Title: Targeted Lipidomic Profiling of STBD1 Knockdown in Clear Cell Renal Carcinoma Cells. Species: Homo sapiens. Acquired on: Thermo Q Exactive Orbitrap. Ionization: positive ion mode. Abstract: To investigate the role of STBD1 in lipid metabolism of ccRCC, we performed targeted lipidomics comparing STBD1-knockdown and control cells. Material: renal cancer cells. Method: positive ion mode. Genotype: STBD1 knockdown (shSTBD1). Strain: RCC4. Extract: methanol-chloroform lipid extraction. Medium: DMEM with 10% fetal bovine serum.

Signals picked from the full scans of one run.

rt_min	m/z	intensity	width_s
16.94	987.8359	2.6e5	8
16.94	522.5978	2.2e5	86
16.94	1013.8517	1.9e5	6
16.94	473.2650	1.6e5	6
16.94	468.3902	1.3e5	249
16.94	891.7794	1.3e5	15
16.94	437.1937	1.1e5	45
16.94	601.5197	7.3e4	5
16.94	1040.0686	5.8e4	8
16.97	845.7968	5.6e5	5
16.97	1034.9111	2.8e5	8
16.97	949.8210	2.0e5	6
16.97	591.5356	1.4e5	6
16.97	593.5507	1.3e5	6
16.97	565.5198	1.3e5	6
16.97	946.9172	1.2e5	7
16.97	913.7642	1.0e5	6
16.97	284.2949	6.3e4	228
16.97	952.8698	5.6e4	8
16.97	285.2425	5.2e4	214
16.97	299.2219	4.2e4	227
16.97	311.2581	3.3e4	55
16.97	327.2891	3.1e4	14
17.00	888.8382	5.7e5	10
17.00	591.5711	5.5e5	7
17.00	920.9010	4.0e5	7
17.00	878.8538	3.1e5	5
17.00	970.8790	2.0e5	8
17.00	893.7943	1.9e5	8
17.00	540.5348	1.4e5	7
17.00	523.4727	1.2e5	10
17.00	230.2479	1.0e5	251
17.00	535.5094	9.3e4	7
17.00	283.2269	7.4e4	210
17.00	283.1750	6.6e4	27
17.00	288.9219	6.6e4	42
17.00	1060.9275	6.5e4	13
17.00	1039.8663	5.6e4	6
17.00	926.8541	5.6e4	8
17.00	352.8976	4.8e4	8
17.00	570.5481	4.7e4	47
17.00	975.8358	3.7e4	7
17.00	265.1800	3.6e4	214
17.00	430.9141	3.5e4	40
17.00	385.3501	3.3e4	209
17.02	928.0066	1.9e5	6
17.02	996.8949	8.2e4	6
17.02	228.1956	6.2e4	53
17.02	413.2664	4.6e4	37
17.02	353.1116	3.2e4	10
17.05	919.8068	1.1e5	13
17.05	615.5721	6.5e4	8
17.05	362.9262	3.9e4	37
17.08	1016.9583	5.4e5	5
17.08	1002.9432	3.6e5	6
17.08	974.9109	3.5e5	6
17.08	914.8540	2.4e5	10
17.08	631.5659	2.1e5	8
17.08	659.5978	2.0e5	5
17.08	480.3091	1.9e5	8
17.08	730.5751	1.7e5	6
17.08	1042.9747	1.6e5	8
17.08	988.9263	1.5e5	6
17.08	1000.9273	1.4e5	10
17.08	1028.9590	1.0e5	5
17.08	554.5879	7.3e4	78
17.08	420.8853	4.4e4	53
17.08	275.2775	4.2e4	21
17.08	557.4461	3.9e4	73
17.08	265.0034	3.5e4	41
17.08	243.1229	3.3e4	207
17.08	672.5261	3.1e4	212
17.08	624.6295	3.1e4	45
17.08	344.2282	2.6e4	53
17.11	633.5822	6.6e5	6
17.11	577.5555	6.5e5	6
17.11	948.8931	6.2e5	10
17.11	976.9267	5.6e5	6
17.11	551.5398	4.9e5	6
17.11	966.8852	4.5e5	6
17.11	415.2118	4.3e5	305
17.11	855.7781	4.0e5	6
17.11	876.8388	3.7e5	6
17.11	962.9117	3.4e5	6
17.11	927.7784	3.4e5	6
17.11	824.8067	3.3e5	6
17.11	945.8244	2.8e5	6
17.11	989.8514	2.6e5	8
17.11	341.3051	1.9e5	75
17.11	438.3794	1.8e5	287
17.11	526.4321	1.8e5	251
17.11	829.7630	1.7e5	6
17.11	327.2531	1.6e5	320
17.11	833.7962	1.5e5	6
17.11	923.8424	1.3e5	8
17.11	971.8393	1.0e5	6
17.11	540.4478	9.3e4	251
17.11	235.2057	9.2e4	214
17.11	766.5818	7.8e4	249
17.11	281.2474	6.7e4	26
17.11	992.9017	6.2e4	8
17.11	283.1905	5.8e4	133
17.11	225.1848	4.7e4	39
17.11	685.5513	4.6e4	16
17.11	442.4007	3.9e4	11
17.11	753.6142	3.6e4	45
17.11	280.2637	3.4e4	75
17.11	264.1957	3.3e4	39
17.11	601.4724	3.1e4	44
17.11	312.2532	2.9e4	39
17.11	251.1642	2.8e4	8
17.11	281.1746	2.6e4	10
17.13	1010.9110	4.6e5	13
17.13	859.9325	2.3e5	6
17.13	495.0289	1.8e5	39
17.13	502.3169	1.6e5	225
17.13	963.9679	9.3e4	10
17.13	1015.8673	9.0e4	10
17.13	488.3953	4.3e4	98
17.13	234.2216	4.0e4	63
17.16	278.8931	4.2e4	39
17.16	487.0175	2.3e4	13
17.19	972.8958	6.5e5	6
17.19	925.8199	3.6e5	6
17.19	951.8362	3.5e5	6
17.19	1036.9273	3.5e5	10
17.19	1062.9421	1.8e5	6
17.19	1041.8829	8.7e4	8
17.22	948.9325	4.4e5	5
17.22	617.5874	3.8e5	6
17.22	906.8859	3.5e5	5
17.22	899.8040	1.6e5	6
17.22	873.8289	1.5e5	6
17.22	998.9112	1.4e5	8
17.22	619.6009	1.2e5	6
17.22	213.1122	4.0e4	107
17.22	399.3472	3.1e4	105
17.24	764.5750	5.5e5	328
17.24	916.8700	3.0e5	8
17.24	987.0431	1.8e5	26
17.24	751.5627	1.2e5	230
17.24	921.8249	8.0e4	6
17.24	495.5305	6.4e4	34
17.24	760.5854	6.3e4	90
17.24	407.3332	5.6e4	39
17.24	277.2163	5.1e4	220
17.24	258.2791	4.5e4	39
17.24	512.5045	4.4e4	39
17.24	392.2881	4.2e4	212
17.24	267.2319	4.0e4	90
17.24	1024.9247	3.4e4	8
17.24	731.7142	3.2e4	36
17.24	385.2947	3.1e4	230
17.24	502.3745	3.0e4	122
17.24	388.2541	2.6e4	14
17.27	1056.9906	1.1e5	8
17.27	943.8896	8.7e4	8
17.27	271.1904	2.9e4	52
17.29	1018.9729	3.9e5	10
17.29	1044.9901	3.7e5	6
17.29	661.6134	3.6e5	6
17.29	1004.9577	3.2e5	6
17.29	1002.9399	3.1e5	10
17.29	1030.9741	2.8e5	6
17.29	968.9029	2.0e5	8
17.29	1017.8831	1.7e5	6
17.29	1071.0064	1.5e5	6
17.29	904.8711	1.4e5	8
17.29	633.5823	1.3e5	8
17.29	687.6288	1.3e5	6
17.29	1028.9576	1.0e5	10
17.29	516.3330	8.8e4	212
17.29	973.8541	7.0e4	6
17.29	659.5969	6.1e4	5
17.29	226.1802	4.8e4	181
17.29	497.4244	3.9e4	39
17.29	233.1901	3.2e4	199
17.29	265.2527	3.1e4	193
17.29	541.4512	3.0e4	62
17.29	298.2743	3.0e4	49
17.29	327.2013	2.8e4	18
17.29	258.0977	2.8e4	41
17.29	283.2826	2.6e4	49
17.29	391.3420	2.5e4	37
17.29	288.2534	2.5e4	63
17.32	878.8546	5.6e5	6
17.32	607.5670	3.9e5	6
17.32	605.5872	3.2e5	6
17.32	992.9552	3.2e5	8
17.32	579.5715	2.8e5	6
17.32	852.8389	2.7e5	6
17.32	883.8092	2.4e5	6
17.32	978.9400	2.3e5	10
17.32	635.5976	2.2e5	8
17.32	857.7943	1.6e5	6
17.32	951.9130	1.5e5	6
17.32	551.5390	1.1e5	6
17.32	994.9165	9.0e4	6
17.32	714.7240	6.6e4	11
17.32	713.7116	4.6e4	13
